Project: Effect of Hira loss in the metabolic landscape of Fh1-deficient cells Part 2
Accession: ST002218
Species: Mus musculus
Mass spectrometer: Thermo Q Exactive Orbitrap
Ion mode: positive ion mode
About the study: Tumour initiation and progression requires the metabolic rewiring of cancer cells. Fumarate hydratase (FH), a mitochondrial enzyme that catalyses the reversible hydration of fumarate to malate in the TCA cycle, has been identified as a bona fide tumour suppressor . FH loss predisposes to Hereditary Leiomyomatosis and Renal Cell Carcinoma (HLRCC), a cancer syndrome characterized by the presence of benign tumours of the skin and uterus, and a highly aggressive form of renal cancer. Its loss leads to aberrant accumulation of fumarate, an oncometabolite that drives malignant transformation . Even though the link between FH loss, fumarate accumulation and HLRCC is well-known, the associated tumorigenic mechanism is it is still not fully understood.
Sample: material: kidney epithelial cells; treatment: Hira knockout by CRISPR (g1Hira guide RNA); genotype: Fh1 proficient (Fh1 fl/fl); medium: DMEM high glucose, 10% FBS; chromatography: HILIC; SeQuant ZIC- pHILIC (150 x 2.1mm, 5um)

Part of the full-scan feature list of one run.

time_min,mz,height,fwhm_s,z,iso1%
0.17,171.113,5.7e6,5,-,-
0.62,171.113,6.5e6,14,-,-
0.88,171.113,6.3e6,15,-,-
0.98,171.113,6.2e6,6,-,-
1.05,104.071,2.9e6,27,-,-
1.15,790.560,5.2e6,7,1,48
1.15,838.557,1.5e6,6,-,-
1.17,762.530,3.6e6,9,1,40
1.17,788.543,2.4e6,10,1,50
1.17,814.560,2.1e6,9,1,55
1.17,84.507,1.7e6,5,-,-
1.17,878.575,1.3e6,7,1,58
1.19,750.542,5.1e6,16,1,50
1.19,674.463,2.8e6,10,1,28
1.19,833.589,2.7e6,13,-,-
1.19,754.573,2.1e6,17,1,52
1.19,610.184,1.5e6,10,1,43
1.21,810.600,2.1e7,15,1,53
1.21,770.605,1.3e7,15,1,45
1.21,834.600,6.7e6,14,1,52
1.21,792.586,6.6e6,14,1,45
1.21,744.553,6.6e6,16,1,55
1.21,780.554,6.5e6,16,1,50
1.21,814.630,6.5e6,15,1,51
1.21,724.528,4.1e6,15,1,43
1.21,752.558,3.9e6,16,1,49
1.21,536.166,3.2e6,10,1,51
1.21,728.522,3.1e6,15,-,-
1.21,766.536,2.9e6,13,1,45
1.21,719.467,2.6e6,11,2,70
1.21,690.543,2.6e6,18,1,42
1.21,741.480,2.4e6,10,2,80
1.21,740.522,1.9e6,16,1,62
1.21,820.618,1.7e6,11,1,61
1.21,800.615,1.4e6,14,1,58
1.21,774.544,1.4e6,11,1,64
1.21,804.555,1.4e6,13,1,55
1.23,760.584,1.7e8,16,1,44
1.23,758.569,1.2e8,16,1,46
1.23,786.600,9.1e7,16,1,47
1.23,746.605,3.7e7,16,1,43
1.23,784.585,3.7e7,15,1,47
1.23,718.574,2.4e7,18,1,48
1.23,782.569,2.4e7,15,1,50
1.23,744.590,2.0e7,16,1,43
1.23,808.584,1.8e7,14,1,49
1.23,812.615,1.5e7,16,1,45
1.23,768.589,1.2e7,16,1,52
1.23,746.569,1.0e7,16,1,43
1.23,806.569,9.6e6,15,1,48
1.23,772.620,8.7e6,15,1,50
1.23,794.603,8.4e6,16,1,56
1.23,772.584,6.5e6,16,1,44
1.23,796.620,6.4e6,16,1,50
1.23,742.574,5.9e6,15,1,45
1.23,768.553,5.4e6,15,1,60
1.23,766.573,4.9e6,15,1,47
1.23,84.509,4.9e6,15,-,-
1.23,836.615,4.7e6,13,1,57
1.23,770.567,4.2e6,15,1,38
1.23,748.527,3.8e6,14,1,58
1.23,726.543,3.3e6,14,1,44
1.23,84.285,3.2e6,15,-,-
1.23,798.635,3.0e6,16,1,54
1.23,81.393,2.7e6,5,-,-
1.23,675.440,2.5e6,11,2,51
1.23,742.537,2.3e6,13,1,56
1.23,720.552,2.2e6,16,1,42
1.23,653.427,2.1e6,11,2,66
1.23,818.602,2.0e6,14,1,67
1.23,87.400,2.0e6,16,-,-
1.23,776.555,1.9e6,11,1,48
1.23,796.583,1.9e6,10,1,69
1.23,728.557,1.8e6,16,1,49
1.23,798.597,1.8e6,18,1,66
1.23,84.620,1.7e6,16,-,-
1.23,184.073,1.6e6,20,-,-
1.23,813.680,1.5e6,19,1,61
1.23,700.572,1.5e6,14,-,-
1.23,811.666,1.4e6,15,1,42
1.23,807.519,1.3e6,9,2,82
1.23,822.635,1.3e6,11,1,41
1.25,732.554,1.5e8,16,1,44
1.25,391.284,7.6e7,18,1,27
1.25,730.538,4.2e7,18,1,46
1.25,704.523,2.2e7,18,1,42
1.25,703.575,2.0e7,18,1,43
1.25,756.554,1.8e7,16,1,49
1.25,706.538,1.8e7,16,1,43
1.25,716.559,6.3e6,16,1,45
1.25,718.538,5.8e6,16,1,43
1.25,81.394,4.4e6,14,-,-
1.25,754.537,4.0e6,16,1,49
1.25,774.599,3.8e6,16,1,55
1.25,832.586,3.7e6,15,-,-
1.25,84.507,3.0e6,14,-,-
1.25,678.507,2.5e6,16,1,43
1.25,692.558,2.4e6,18,1,50
1.25,697.453,2.3e6,14,2,81
1.25,190.050,2.3e6,15,-,-
